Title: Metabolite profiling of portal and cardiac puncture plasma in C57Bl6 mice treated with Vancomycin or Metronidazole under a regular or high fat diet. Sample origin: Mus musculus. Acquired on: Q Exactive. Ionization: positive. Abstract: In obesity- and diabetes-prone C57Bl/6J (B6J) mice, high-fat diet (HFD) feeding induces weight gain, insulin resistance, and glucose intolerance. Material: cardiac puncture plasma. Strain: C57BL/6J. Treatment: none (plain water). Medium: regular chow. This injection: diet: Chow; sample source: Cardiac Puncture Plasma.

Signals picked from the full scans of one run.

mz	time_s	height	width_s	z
104.106	521	1.1e6	12	-
585.355	521	3.5e5	8	-
193.061	521	3.0e5	5	1
111.011	521	2.5e5	5	-
253.182	521	2.3e5	5	-
177.995	521	2.2e5	5	-
146.029	521	6.2e5	6	1
291.974	521	3.9e5	5	1
123.040	521	3.9e5	7	-
95.043	521	3.9e5	4	-
261.142	521	3.4e5	4	-
205.119	521	3.3e5	1	-
94.045	522	2.5e6	5	-
114.558	522	5.3e5	5	-
194.058	522	4.3e5	5	-
152.032	522	2.6e5	5	-
241.998	522	2.2e6	4	1
85.027	522	5.9e5	1	-
94.545	522	4.1e5	3	-
267.011	522	8.7e5	5	-
268.958	522	3.5e5	4	-
91.542	522	2.0e5	3	-
355.977	522	2.0e5	4	-
205.120	522	1.4e6	1	-
223.987	522	4.8e5	4	1
82.013	522	4.3e5	6	1
244.211	523	1.9e6	4	1
276.117	523	8.8e5	5	-
94.545	523	3.0e5	3	-
100.024	523	2.0e5	4	-
130.085	523	1.3e6	4	1
82.537	523	7.4e5	4	-
100.111	523	2.6e5	7	-
391.281	523	2.5e5	23	-
102.090	523	2.0e5	1	-
85.027	523	1.1e6	2	-
308.071	523	2.4e5	4	-
145.049	524	1.1e6	4	-
144.101	524	2.8e5	2	-
205.120	524	2.3e6	3	-
562.840	524	2.8e5	2	-
94.546	524	2.5e5	3	-
167.030	525	3.3e5	4	-
226.103	525	1.8e6	4	-
407.235	525	6.6e5	3	-
207.129	525	6.0e5	5	-
330.146	525	3.8e5	3	-
429.218	525	2.8e5	2	-
102.090	525	2.5e5	2	-
126.054	525	2.4e5	10	-
242.077	525	3.5e5	3	-
129.065	526	6.7e5	4	-
112.005	526	5.7e5	3	-
159.992	526	2.1e5	4	-
272.206	526	3.1e5	4	-
168.048	526	2.1e5	5	-
248.147	526	1.9e6	4	1
94.045	526	7.1e5	2	-
100.111	526	2.0e5	8	-
606.365	527	1.5e6	8	2
262.163	527	1.8e6	3	1
365.158	527	2.5e5	3	-
167.012	527	2.1e6	2	-
188.034	528	2.4e5	5	-
125.985	528	2.9e6	2	-
607.368	528	3.5e5	7	-
84.959	528	5.9e5	2	-
102.033	530	2.5e5	2	-
143.996	530	1.9e6	2	-
195.122	530	7.5e5	44	-
132.137	530	4.3e5	4	-
217.103	531	2.5e5	9	-
221.168	531	3.6e5	3	-
208.038	532	9.3e5	6	-
84.959	532	2.3e6	3	-
171.004	532	2.6e5	4	-
102.033	533	8.9e5	5	-
584.352	533	4.2e5	5	2
90.525	533	4.1e5	2	-
296.968	533	3.3e5	10	-
240.179	533	2.9e5	27	-
170.957	533	2.4e5	9	-
255.942	533	5.7e5	7	-
214.916	533	4.1e5	6	-
103.038	533	2.3e5	5	-
111.540	534	2.1e5	3	-
84.959	534	2.6e6	4	-
628.879	534	1.2e6	8	-
273.952	534	4.1e5	9	-
125.020	534	3.6e5	3	-
248.147	534	2.1e6	6	1
200.067	534	1.4e6	4	-
324.218	534	4.9e5	3	-
122.546	535	6.9e5	7	-
506.302	535	5.9e5	2	-
345.197	535	1.5e6	3	-
99.530	535	4.2e5	1	-
185.097	535	4.2e5	5	-
164.118	535	1.5e6	5	-
165.119	535	6.1e5	3	-
129.978	535	4.8e5	8	-
185.022	535	1.6e6	13	-
628.377	535	1.6e6	9	1
152.946	535	8.2e5	12	-
159.992	535	3.3e5	2	-
193.973	536	5.8e5	13	-
232.926	536	3.4e5	5	-
118.064	536	3.1e5	8	-
111.038	536	1.1e6	9	-
160.133	537	2.6e5	6	-
135.101	537	3.4e5	8	-
147.075	537	2.0e5	2	-
176.127	538	7.4e5	7	-
100.075	538	2.4e5	9	-
243.181	538	1.1e6	4	2
176.163	538	1.1e6	4	-
143.153	539	3.0e5	8	-
141.065	539	1.2e6	5	1
309.135	539	2.4e5	4	-
606.365	539	4.2e5	8	2
239.147	539	2.2e5	7	-
341.288	539	6.0e5	3	1
173.200	539	2.2e5	7	-
151.096	540	4.3e5	8	1
84.959	540	1.6e6	2	-
146.979	540	2.8e5	5	-
160.036	540	7.8e5	4	1
176.010	540	5.1e5	4	-
145.169	540	2.3e5	11	-
173.077	540	3.2e5	7	-
102.127	542	2.9e6	17	-
146.979	542	2.7e5	4	-
75.099	542	5.0e5	2	-
102.033	542	4.0e5	3	-
651.393	542	3.8e5	6	-
156.041	544	2.1e6	8	1
260.159	544	2.6e5	2	-
650.390	544	1.2e6	10	2
330.145	544	2.8e5	2	-
258.142	544	2.7e5	3	-
273.119	545	1.4e6	4	1
202.037	545	2.7e5	3	-
639.975	545	2.0e5	3	-
491.302	546	8.5e5	3	-
374.223	546	4.1e5	2	-
191.174	546	2.2e5	2	-
628.377	546	5.1e5	8	-
81.017	546	2.8e5	21	-
294.211	547	5.9e5	4	-
141.071	547	5.2e5	6	-
118.096	547	6.0e5	5	-
277.204	547	3.1e5	3	-
276.201	548	2.2e6	3	-
673.405	548	2.9e5	8	-
628.878	549	2.6e5	8	-
159.123	550	1.4e6	2	-
141.113	550	2.9e5	4	-
161.139	550	1.0e6	1	-
143.996	550	9.9e5	1	-
111.038	550	6.1e5	1	-
122.546	550	5.2e5	1	-
102.033	550	4.0e5	1	-
157.169	550	1.7e6	1	-
214.084	550	2.4e5	3	-
278.216	551	5.8e5	4	1
672.403	551	9.5e5	8	2
102.127	551	2.8e6	4	-
143.996	552	9.7e5	16	1
138.054	552	1.1e6	1	-
243.181	552	3.9e5	4	2
140.105	553	3.0e5	1	-
119.089	553	9.1e5	2	-
229.117	553	5.0e5	6	1
174.134	554	6.9e5	4	-
160.036	555	2.4e5	3	-
298.081	555	4.3e5	4	1
217.153	555	2.4e5	4	1
277.102	555	2.1e5	6	-
102.127	556	2.6e6	3	-
276.099	556	1.9e6	5	-
112.086	556	2.6e6	2	1
241.029	556	9.6e5	6	1
140.606	556	9.3e5	5	-
110.581	556	2.0e5	3	-
450.210	557	1.3e6	3	-
279.202	557	6.1e5	4	-
84.959	557	4.9e5	1	-
451.213	557	2.5e5	3	-
102.127	558	2.9e6	2	-
176.115	558	1.6e6	4	1
130.097	558	5.5e5	4	-
468.956	558	2.7e5	6	-
197.100	558	1.9e6	4	1
306.211	558	9.6e5	4	1
694.415	558	8.1e5	8	2
371.209	558	7.2e5	3	1
116.070	558	4.3e5	7	-
158.091	558	3.1e5	4	-
259.069	558	2.5e5	4	-
288.143	558	2.3e5	4	-
